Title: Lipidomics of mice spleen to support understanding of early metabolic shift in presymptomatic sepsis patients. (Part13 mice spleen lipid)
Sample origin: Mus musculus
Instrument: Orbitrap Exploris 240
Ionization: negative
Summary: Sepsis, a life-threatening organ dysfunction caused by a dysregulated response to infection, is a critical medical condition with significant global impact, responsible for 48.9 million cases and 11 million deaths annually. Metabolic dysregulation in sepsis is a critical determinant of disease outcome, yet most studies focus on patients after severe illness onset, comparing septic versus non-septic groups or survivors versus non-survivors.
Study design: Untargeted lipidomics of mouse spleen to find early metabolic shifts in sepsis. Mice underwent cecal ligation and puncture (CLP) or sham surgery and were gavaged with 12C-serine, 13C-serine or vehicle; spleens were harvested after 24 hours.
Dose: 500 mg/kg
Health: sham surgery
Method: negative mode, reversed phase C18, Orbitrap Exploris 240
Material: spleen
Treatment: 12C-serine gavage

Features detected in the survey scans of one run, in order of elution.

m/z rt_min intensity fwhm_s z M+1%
201.802 0.54 1.6e6 3 - -
205.840 0.54 1.5e6 3 - -
207.837 0.54 1.4e6 3 - -
219.845 0.54 1.1e6 3 - -
221.842 0.54 7.5e5 3 - -
255.822 0.54 6.9e5 3 - -
257.819 0.54 6.4e5 3 - -
209.834 0.54 5.1e5 3 - -
242.898 0.55 6.5e5 2 - -
228.846 0.55 5.9e5 2 - -
230.843 0.55 4.4e5 2 - -
244.895 0.55 3.6e5 2 - -
278.829 0.55 3.0e5 2 - -
267.073 0.56 5.3e5 3 1 11
243.062 0.58 2.2e5 3 - -
282.989 0.62 8.1e5 5 1 10
221.025 0.62 3.9e5 9 - -
300.999 0.63 3.0e5 3 - -
291.885 0.63 2.7e5 5 - -
461.977 0.63 2.4e5 3 1 35
329.927 0.64 1.3e6 5 1 20
224.027 0.64 7.1e5 4 1 11
228.960 0.64 6.7e5 5 1 9
339.955 0.64 6.5e5 5 1 18
479.030 0.64 3.9e5 4 1 22
387.000 0.64 3.2e5 5 1 25
403.031 0.64 2.8e5 3 - -
301.914 0.64 2.4e5 5 - -
219.060 0.64 2.3e5 5 - -
325.017 0.64 2.2e5 5 - -
535.996 0.65 1.1e6 4 1 46
375.932 0.65 1.1e6 5 1 21
282.009 0.65 8.1e5 5 1 15
319.080 0.65 8.0e5 5 1 14
283.006 0.65 6.5e5 5 - -
225.025 0.65 5.4e5 5 - -
342.992 0.65 4.8e5 5 1 26
385.961 0.65 4.3e5 5 1 35
241.039 0.65 3.8e5 5 - -
251.966 0.65 3.0e5 5 - -
242.176 0.65 2.1e5 5 - -
299.934 0.66 1.4e6 5 1 13
384.000 0.66 1.1e6 3 1 23
459.998 0.66 1.0e6 3 1 33
309.963 0.66 8.6e5 5 1 14
225.008 0.66 7.2e5 4 - -
365.904 0.66 6.7e5 5 1 21
291.903 0.66 4.9e5 5 - -
355.047 0.66 4.3e5 3 - -
507.043 0.66 2.6e5 3 1 46
431.045 0.66 2.1e5 4 1 44
289.906 0.67 6.4e5 5 - -
610.015 0.70 3.2e5 5 1 56
210.950 0.71 6.1e5 11 - -
256.955 0.71 5.3e5 12 - -
490.993 0.71 4.0e5 6 1 28
441.919 0.71 3.4e5 4 - -
219.846 0.71 2.6e5 8 - -
407.940 0.71 2.5e5 3 - -
299.002 0.71 2.1e5 10 - -
221.842 0.71 2.1e5 5 - -
684.034 0.72 6.7e5 3 1 58
439.922 0.72 4.6e5 3 - -
401.950 0.72 2.3e5 3 - -
304.958 0.72 2.2e5 5 - -
300.963 0.73 1.3e6 5 1 14
323.969 0.73 8.1e5 4 - -
433.006 0.73 4.4e5 4 1 32
325.967 0.73 3.6e5 4 - -
267.002 0.73 2.9e5 5 - -
299.043 0.74 2.1e6 3 1 17
420.250 0.74 9.6e5 3 1 30
374.245 0.74 8.8e5 3 1 18
317.037 0.74 8.3e5 3 - -
351.034 0.74 7.9e5 4 1 27
209.155 0.74 5.3e5 5 - -
253.144 0.74 4.8e5 3 - -
488.238 0.74 2.9e5 3 - -
353.013 0.74 2.5e5 5 - -
363.042 0.74 2.4e5 3 - -
315.058 0.75 1.6e6 4 1 25
373.045 0.75 8.8e5 5 1 29
538.061 0.75 7.4e5 3 1 35
203.087 0.75 6.7e5 13 - -
574.038 0.75 6.1e5 4 1 44
325.184 0.75 6.1e5 4 - -
384.950 0.75 5.6e5 3 - -
339.074 0.75 5.5e5 2 - -
381.986 0.75 5.3e5 5 1 18
382.949 0.75 4.4e5 3 - -
529.166 0.75 3.7e5 3 - -
335.117 0.75 3.6e5 3 - -
421.226 0.75 3.5e5 4 - -
378.951 0.75 3.5e5 3 - -
203.082 0.75 3.4e5 5 - -
381.951 0.75 3.3e5 3 - -
339.200 0.75 3.2e5 4 - -
493.242 0.75 3.1e5 12 1 37
361.063 0.75 2.5e5 4 - -
380.949 0.75 2.4e5 4 - -
400.944 0.75 2.4e5 5 - -
386.951 0.75 2.1e5 3 - -
226.007 0.76 2.2e6 3 1 9
224.027 0.76 2.2e6 5 1 8
227.005 0.76 1.6e6 3 - -
433.964 0.76 8.7e5 5 1 26
240.059 0.76 8.3e5 4 - -
375.024 0.76 6.6e5 5 1 29
241.056 0.76 6.5e5 4 - -
429.050 0.76 4.3e5 4 - -
487.112 0.76 4.1e5 3 - -
338.984 0.76 3.7e5 4 - -
339.056 0.76 3.4e5 5 - -
203.074 0.76 2.7e5 14 - -
447.062 0.76 2.3e5 4 - -
341.053 0.76 2.1e5 3 - -
503.085 0.77 1.5e6 5 1 44
608.036 0.77 1.3e6 5 1 44
265.148 0.77 1.0e6 3 - -
321.982 0.77 6.7e5 5 1 34
459.980 0.77 6.0e5 4 - -
530.042 0.77 5.0e5 5 1 44
449.951 0.78 8.9e5 3 1 27
405.011 0.78 7.6e5 5 1 28
423.935 0.78 7.1e5 5 1 26
301.006 0.78 6.5e5 3 - -
505.047 0.78 6.4e5 3 1 39
327.034 0.78 6.3e5 6 - -
371.957 0.78 4.9e5 5 - -
399.035 0.78 4.8e5 6 1 20
439.922 0.78 3.5e5 4 - -
396.959 0.78 3.4e5 4 1 32
377.947 0.78 3.2e5 5 - -
371.041 0.78 3.1e5 6 - -
328.956 0.78 3.1e5 6 - -
441.919 0.78 2.9e5 3 - -
329.030 0.78 2.8e5 6 - -
261.114 0.78 2.7e5 4 - -
363.924 0.79 1.9e6 6 1 19
461.019 0.79 6.9e5 4 1 35
367.918 0.79 2.6e5 7 - -
444.988 0.80 3.8e5 4 1 30
434.872 0.80 2.9e5 19 - -
299.150 0.80 2.6e5 3 - -
549.090 0.81 1.5e6 3 1 39
568.014 0.81 1.0e6 4 1 49
417.046 0.81 4.1e5 4 - -
293.087 0.81 3.4e5 5 - -
232.764 0.81 2.1e5 5 - -
373.039 0.82 2.3e6 4 1 24
409.930 0.82 2.0e6 5 1 20
419.959 0.82 1.6e6 5 1 24
285.065 0.82 1.1e6 3 1 15
818.110 0.82 8.3e5 3 1 68
429.987 0.82 8.3e5 4 1 26
451.016 0.82 8.1e5 4 1 29
399.901 0.82 7.3e5 4 1 24
603.991 0.82 7.0e5 3 - -
605.988 0.82 6.9e5 3 1 40
415.086 0.82 6.1e5 4 1 31
283.067 0.82 5.6e5 3 1 16
604.991 0.82 4.8e5 3 - -
565.012 0.82 4.6e5 6 1 50
622.052 0.82 3.8e5 3 1 38
612.024 0.82 3.7e5 3 - -
401.993 0.82 3.3e5 3 - -
459.912 0.82 2.8e5 3 - -
391.964 0.82 2.6e5 4 - -
434.010 0.82 2.3e5 3 - -
389.076 0.82 2.3e5 4 - -
487.993 0.84 1.6e6 7 1 39
413.924 0.84 3.7e5 3 - -
469.941 0.84 3.0e5 4 - -
403.895 0.84 2.6e5 4 - -
445.041 0.84 2.2e5 4 - -
511.162 0.85 7.6e5 3 1 39
414.995 0.85 6.9e5 3 1 26
530.086 0.85 6.7e5 3 - -
682.054 0.85 6.6e5 5 1 62
540.115 0.85 4.7e5 3 - -
309.174 0.85 2.8e5 3 - -
317.101 0.86 1.4e6 3 1 12
325.996 0.86 4.3e5 3 - -
336.025 0.86 3.6e5 3 - -
327.993 0.86 2.6e5 5 - -
495.048 0.86 2.6e5 3 - -
346.054 0.86 2.2e5 3 - -
652.062 0.87 2.3e6 3 1 53
623.108 0.87 1.3e6 3 1 38
642.033 0.87 9.1e5 3 1 52
461.000 0.87 6.5e5 5 1 27
301.023 0.87 5.7e5 4 1 18
568.128 0.87 5.1e5 3 1 45
425.053 0.87 2.3e5 6 - -
313.078 0.88 2.2e6 4 1 20
441.937 0.88 9.3e5 10 1 27
651.122 0.88 8.7e5 3 1 46
300.026 0.88 8.1e5 5 - -
697.128 0.88 6.9e5 3 1 48
311.169 0.88 6.6e5 6 1 19
756.073 0.88 6.5e5 3 - -
456.005 0.88 5.9e5 5 - -
473.055 0.88 5.2e5 5 1 34
757.073 0.88 5.2e5 3 - -
401.052 0.88 4.9e5 5 - -
606.057 0.88 4.9e5 5 1 53
758.072 0.88 4.5e5 2 1 34
678.080 0.88 3.9e5 3 1 61
445.060 0.88 3.2e5 5 - -
298.047 0.88 2.8e5 5 - -
421.226 0.88 2.7e5 3 - -
388.155 0.89 9.8e5 3 1 26
451.966 0.89 9.1e5 5 - -
445.976 0.89 7.9e5 7 1 29
507.983 0.89 7.9e5 4 1 28
470.978 0.89 7.1e5 5 1 34
497.954 0.89 7.0e5 5 1 42
479.030 0.89 6.3e5 4 1 32
716.052 0.89 3.8e5 3 1 62
396.000 0.89 3.7e5 4 1 39
403.048 0.89 3.5e5 3 1 34
497.034 0.89 3.3e5 5 1 29
740.041 0.90 2.7e5 2 - -
472.056 0.90 2.3e5 5 - -
666.059 0.91 1.1e6 3 1 63
460.950 0.91 4.3e5 10 - -
210.012 0.91 2.6e5 3 - -
209.013 0.92 1.9e6 4 - -
433.956 0.92 1.8e6 3 1 25
443.985 0.92 1.0e6 3 1 29
423.927 0.92 5.9e5 3 1 39
256.955 0.94 6.0e5 11 - -
473.073 0.96 3.3e5 5 1 32
325.184 0.97 6.3e5 7 1 19
293.179 0.97 2.6e5 4 - -
341.049 0.97 2.1e5 9 - -
537.931 0.98 2.8e5 8 1 37
221.842 0.99 2.6e5 7 - -
489.014 1.00 2.3e6 4 1 30
507.939 1.00 1.1e6 4 1 32
551.983 1.00 1.1e6 5 - -
612.331 1.00 7.5e5 3 1 31
553.981 1.00 6.2e5 5 - -
497.910 1.00 5.4e5 4 1 33
517.968 1.00 4.5e5 4 1 30
501.099 1.00 2.5e5 5 - -
533.059 1.01 1.5e6 5 1 38
359.084 1.01 1.1e6 6 1 24
716.052 1.01 5.9e5 3 1 41
651.122 1.01 5.1e5 3 1 55
740.042 1.01 4.1e5 3 1 62
519.007 1.01 3.5e5 8 - -
349.055 1.01 2.9e5 3 - -
562.012 1.02 9.0e5 5 1 39
489.049 1.02 6.5e5 3 1 39
219.845 1.02 3.4e5 10 - -
507.975 1.02 3.3e5 3 1 44
518.003 1.02 2.3e5 3 - -
475.052 1.03 4.3e5 3 - -
565.012 1.03 3.5e5 7 1 46
524.278 1.04 1.5e6 4 1 35
756.073 1.04 1.3e6 3 1 53
533.997 1.04 1.1e6 3 1 31
295.228 1.04 2.3e5 4 - -
803.117 1.05 2.0e6 3 1 74
517.935 1.05 9.4e5 4 1 24
452.071 1.05 5.5e5 4 - -
573.032 1.05 4.5e5 3 - -
477.050 1.05 4.3e5 4 - -
754.094 1.05 4.0e5 3 1 75
555.027 1.05 3.8e5 3 - -
538.315 1.05 2.9e5 7 - -
656.318 1.05 2.4e5 3 - -
868.048 1.06 1.6e6 3 1 80
801.138 1.06 1.4e6 3 1 75
867.075 1.06 7.7e5 3 - -
203.087 1.06 7.3e5 6 - -
393.070 1.06 4.8e5 3 - -
449.043 1.06 4.7e5 3 - -
599.060 1.06 4.5e5 3 1 62
317.037 1.06 4.3e5 3 - -
345.032 1.06 4.1e5 3 - -
431.032 1.06 3.5e5 4 - -
203.074 1.06 3.2e5 4 - -
536.946 1.06 2.9e5 6 - -
479.047 1.06 2.5e5 4 - -
551.915 1.06 2.5e5 4 - -
521.080 1.06 2.3e5 5 - -
445.085 1.06 2.2e5 6 - -
375.025 1.06 2.2e5 5 - -
470.020 1.07 5.3e5 4 1 48
826.117 1.07 4.5e5 4 1 53
516.024 1.07 3.5e5 4 - -
487.021 1.07 3.1e5 6 - -
387.097 1.07 2.6e5 3 - -
357.014 1.07 2.5e5 3 - -
845.165 1.09 1.5e6 5 1 81
864.089 1.09 1.1e6 5 1 71
552.273 1.09 9.8e5 3 1 34
582.002 1.09 8.7e5 5 1 43
553.048 1.09 8.3e5 6 1 47
519.995 1.09 8.0e5 6 1 33
547.073 1.09 7.1e5 6 1 33
530.024 1.09 5.8e5 5 - -
423.074 1.09 4.2e5 4 - -
319.228 1.09 3.9e5 5 - -
600.007 1.09 2.9e5 6 - -
560.982 1.09 2.3e5 5 - -
630.236 1.09 2.2e5 2 - -
571.973 1.10 9.1e5 7 1 57
814.060 1.10 6.5e5 4 1 57
490.015 1.10 5.0e5 5 - -
475.071 1.10 4.9e5 5 1 30
571.054 1.10 3.9e5 7 1 37
519.078 1.10 3.8e5 6 - -
339.199 1.10 3.7e5 7 - -
221.155 1.10 3.1e5 3 - -
515.958 1.11 9.6e5 5 1 28
419.051 1.11 8.0e5 3 1 27
544.997 1.11 5.8e5 5 1 31
534.968 1.11 3.9e5 6 - -
833.107 1.11 3.4e5 2 - -
546.074 1.11 2.5e5 6 - -
852.036 1.11 2.4e5 3 - -
476.278 1.12 3.4e5 4 1 24
533.059 1.13 1.8e6 7 1 39
562.012 1.13 8.8e5 5 1 31
526.294 1.13 4.1e5 3 - -
536.966 1.13 2.4e5 5 - -
528.273 1.14 1.7e6 4 1 32
551.983 1.14 1.1e6 7 1 40
609.038 1.16 1.0e6 3 1 37
590.346 1.17 2.9e5 5 1 35
207.837 1.17 2.5e5 14 - -
551.051 1.18 3.0e5 3 1 45
554.289 1.18 2.8e5 3 - -
297.047 1.21 9.5e5 4 - -
607.078 1.23 7.6e5 7 1 48
626.002 1.24 6.2e5 5 1 52
636.031 1.24 4.4e5 5 1 47
549.053 1.24 2.8e5 4 1 43
341.049 1.25 2.8e5 16 - -
507.975 1.26 1.9e6 4 1 36
497.946 1.26 7.9e5 4 1 34
518.004 1.26 7.3e5 4 1 36
283.031 1.26 5.6e5 4 - -
563.033 1.27 9.6e5 5 1 48
571.929 1.27 3.2e5 4 1 49
256.955 1.28 6.8e5 18 - -
219.845 1.28 4.8e5 16 - -
221.842 1.28 3.3e5 15 - -
473.282 1.29 7.0e5 4 1 34
205.840 1.29 2.6e5 14 - -
210.950 1.31 7.8e5 17 - -
299.002 1.31 2.2e5 16 - -
616.362 1.32 2.3e5 3 1 29
591.955 1.34 9.3e5 4 1 29
563.069 1.34 5.3e5 3 1 43
549.988 1.34 3.2e5 4 1 57
600.986 1.34 2.6e5 3 1 45
419.050 1.34 2.2e5 3 - -
499.072 1.35 2.2e6 4 1 38
980.108 1.35 1.5e6 3 1 96
597.988 1.35 9.3e5 3 1 45
904.111 1.35 8.6e5 4 1 78
551.069 1.35 6.3e5 3 1 43
465.093 1.35 5.1e5 3 - -
417.135 1.35 4.1e5 4 - -
507.062 1.35 3.9e5 4 1 23
608.318 1.35 2.9e5 5 1 31
610.966 1.35 2.6e5 4 - -
927.198 1.35 2.5e5 3 - -
574.991 1.35 2.4e5 4 1 38
581.998 1.35 2.3e5 5 1 54
532.019 1.36 2.2e6 5 1 35
828.113 1.36 2.8e5 4 1 84
423.074 1.36 2.6e5 5 - -
670.288 1.36 2.5e5 5 1 32
571.971 1.36 2.2e5 5 1 50
511.962 1.37 1.8e6 5 1 43
528.310 1.37 5.7e5 3 1 35
515.956 1.37 4.0e5 5 1 41
581.958 1.38 2.2e6 3 1 40
591.986 1.38 9.2e5 3 - -
571.929 1.38 8.6e5 3 1 39
600.008 1.39 1.1e6 10 1 43
962.098 1.39 5.7e5 2 - -
589.978 1.40 1.4e6 9 - -
298.047 1.40 1.2e6 6 - -
299.043 1.40 7.6e5 7 - -
594.014 1.40 5.8e5 8 - -
657.021 1.40 4.7e5 7 1 68
604.043 1.40 3.7e5 8 1 54
620.093 1.40 3.0e5 6 - -
226.007 1.40 2.9e5 3 - -
227.004 1.40 2.9e5 3 - -
566.346 1.41 1.2e6 4 1 24
203.087 1.41 8.9e5 6 - -
452.278 1.41 8.7e5 4 1 30
621.092 1.41 7.7e5 7 1 49
